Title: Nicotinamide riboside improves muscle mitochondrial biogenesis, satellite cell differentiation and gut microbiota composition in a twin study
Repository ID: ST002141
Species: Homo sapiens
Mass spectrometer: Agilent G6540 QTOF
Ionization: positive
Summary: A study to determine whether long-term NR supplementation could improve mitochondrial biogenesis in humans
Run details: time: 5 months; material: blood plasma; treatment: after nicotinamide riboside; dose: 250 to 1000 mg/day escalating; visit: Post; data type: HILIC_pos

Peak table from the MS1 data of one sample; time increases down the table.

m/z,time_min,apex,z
316.320,3.71,7.9e2,-
109.076,3.71,7.1e2,-
196.023,3.71,7.0e2,-
142.096,3.71,5.8e2,-
305.045,3.71,5.7e2,-
665.460,3.71,4.2e2,-
172.851,3.71,4.2e2,-
794.784,3.71,4.1e2,-
131.117,3.72,1.1e3,-
707.490,3.72,9.1e2,-
282.279,3.72,8.1e2,-
391.341,3.72,7.2e2,-
350.112,3.72,6.5e2,-
275.044,3.72,5.2e2,-
659.512,3.72,4.5e2,-
309.296,3.72,4.1e2,-
147.053,3.72,3.8e2,-
59.060,3.73,6.1e2,-
528.427,3.73,4.6e2,-
483.409,3.74,1.4e3,1
600.468,3.74,1.1e3,-
289.292,3.74,6.6e2,-
644.493,3.74,6.3e2,-
318.720,3.74,5.3e2,-
679.510,3.74,4.5e2,-
202.177,3.74,4.2e2,-
229.198,3.74,3.8e2,-
496.421,3.75,2.0e3,-
512.416,3.75,1.9e3,-
133.076,3.75,3.9e2,-
452.394,3.76,2.3e3,-
262.253,3.76,6.5e2,-
202.916,3.76,5.0e2,-
139.050,3.76,4.4e2,-
251.187,3.76,4.4e2,-
226.159,3.77,1.1e3,-
384.348,3.77,1.1e3,-
615.486,3.77,6.7e2,-
565.566,3.77,6.4e2,-
123.055,3.77,3.8e2,-
380.337,3.78,1.7e3,-
333.300,3.78,7.6e2,-
185.164,3.78,4.5e2,-
496.338,3.78,4.4e2,-
440.380,3.78,4.2e2,-
286.129,3.79,1.5e3,-
664.457,3.79,1.1e3,-
114.056,3.79,8.3e2,-
147.048,3.79,8.1e2,-
234.221,3.79,7.7e2,-
164.074,3.80,1.6e3,-
538.538,3.80,6.0e2,-
325.203,3.80,5.0e2,-
383.388,3.80,4.2e2,-
425.366,3.81,8.3e2,-
513.419,3.81,8.1e2,-
410.347,3.81,5.5e2,-
378.326,3.82,6.8e2,-
351.329,3.82,6.4e2,-
381.339,3.82,5.1e2,-
169.134,3.82,4.9e2,-
537.535,3.83,1.2e3,-
122.054,3.83,6.4e2,-
172.096,3.83,3.9e2,-
347.314,3.83,3.8e2,-
364.341,3.84,1.5e3,-
308.295,3.84,1.4e3,-
688.519,3.84,5.2e2,-
199.181,3.84,5.0e2,-
365.340,3.84,4.8e2,-
157.132,3.84,4.7e2,-
189.054,3.84,4.4e2,-
358.092,3.84,4.2e2,-
570.457,3.85,2.3e3,-
364.306,3.85,5.2e2,-
422.303,3.85,4.2e2,-
127.085,3.85,4.1e2,-
408.331,3.85,4.1e2,-
202.155,3.86,1.4e3,-
497.425,3.86,7.1e2,-
281.089,3.86,5.2e2,-
585.479,3.86,5.0e2,-
182.058,3.87,1.6e3,-
658.510,3.87,9.0e2,-
502.146,3.87,5.5e2,-
256.176,3.87,4.6e2,-
208.170,3.87,4.0e2,-
710.205,3.87,3.9e2,-
377.326,3.88,1.3e3,-
166.085,3.88,6.0e2,-
210.161,3.88,5.2e2,-
746.561,3.88,3.8e2,-
288.290,3.89,1.9e3,-
557.445,3.89,8.0e2,-
363.313,3.89,4.3e2,-
540.447,3.91,1.5e3,-
312.326,3.91,8.1e2,-
213.196,3.91,6.0e2,-
282.279,3.91,5.6e2,-
113.107,3.91,5.5e2,-
195.150,3.91,5.4e2,-
924.012,3.91,4.7e2,-
454.372,3.91,4.3e2,-
228.197,3.92,2.3e3,-
131.162,3.92,4.9e2,-
243.207,3.92,4.4e2,-
243.135,3.93,6.3e2,-
319.285,3.93,5.8e2,-
157.169,3.93,4.6e2,-
672.526,3.93,4.4e2,-
556.442,3.94,1.9e3,-
285.298,3.94,6.8e2,-
141.067,3.94,5.2e2,-
98.919,3.94,5.1e2,-
344.230,3.94,4.4e2,-
571.461,3.95,9.6e2,-
322.285,3.95,8.9e2,-
96.922,3.95,8.7e2,-
195.185,3.95,7.6e2,-
363.308,3.95,6.3e2,-
251.185,3.95,6.1e2,-
358.090,3.95,4.7e2,-
277.198,3.95,4.1e2,-
484.407,3.95,4.1e2,-
125.107,3.96,2.3e3,-
333.298,3.96,6.7e2,-
585.472,3.96,5.6e2,-
375.097,3.96,5.0e2,-
665.459,3.96,4.6e2,-
422.348,3.96,4.3e2,-
111.056,3.96,4.2e2,-
212.144,3.97,1.2e3,-
229.196,3.97,6.2e2,-
211.142,3.97,6.1e2,-
195.146,3.97,5.2e2,-
392.290,3.97,4.6e2,-
675.677,3.97,4.4e2,-
181.170,3.97,4.1e2,-
153.103,3.97,4.1e2,-
142.098,3.97,4.1e2,-
402.098,3.97,4.0e2,-
356.077,3.98,4.9e2,-
337.311,3.98,4.1e2,-
122.061,3.99,1.3e3,-
193.142,3.99,7.0e2,-
746.560,3.99,4.2e2,-
280.240,3.99,4.0e2,-
185.164,3.99,3.8e2,-
205.155,4.00,1.3e3,-
266.223,4.00,1.1e3,-
122.096,4.00,7.9e2,-
203.063,4.00,6.9e2,-
199.131,4.00,6.6e2,-
385.351,4.00,4.7e2,-
354.338,4.00,4.3e2,-
614.483,4.01,1.6e3,1
391.284,4.01,9.4e2,-
242.222,4.01,8.1e2,-
257.222,4.01,5.0e2,-
192.138,4.02,1.9e3,-
454.378,4.03,4.2e2,-
155.119,4.03,4.1e2,-
527.434,4.04,1.1e3,-
237.233,4.04,6.0e2,-
209.165,4.04,4.2e2,-
157.133,4.05,6.4e2,-
273.122,4.06,1.4e3,-
139.123,4.06,1.3e3,-
226.159,4.07,1.1e3,-
179.005,4.08,1.3e3,-
365.243,4.08,6.2e2,-
111.092,4.08,5.7e2,-
114.054,4.09,7.2e2,-
391.339,4.09,4.7e2,-
497.422,4.10,5.9e2,-
378.323,4.10,5.4e2,-
528.432,4.10,5.0e2,-
300.203,4.10,4.9e2,-
301.248,4.10,4.0e2,-
131.088,4.11,1.0e3,-
316.323,4.11,5.9e2,-
375.101,4.12,3.8e2,-
143.118,4.13,9.6e2,-
227.154,4.13,8.1e2,-
208.133,4.13,5.4e2,-
141.102,4.13,4.9e2,-
156.114,4.13,4.7e2,-
665.456,4.13,4.1e2,-
199.180,4.14,5.2e2,-
285.300,4.14,4.3e2,-
391.345,4.14,4.3e2,-
308.294,4.15,1.5e3,-
146.093,4.15,1.1e3,-
152.070,4.15,8.5e2,-
276.196,4.15,6.5e2,-
428.383,4.15,4.3e2,-
679.510,4.16,9.1e2,1
204.125,4.16,7.9e2,-
175.070,4.16,5.0e2,-
171.149,4.16,4.9e2,-
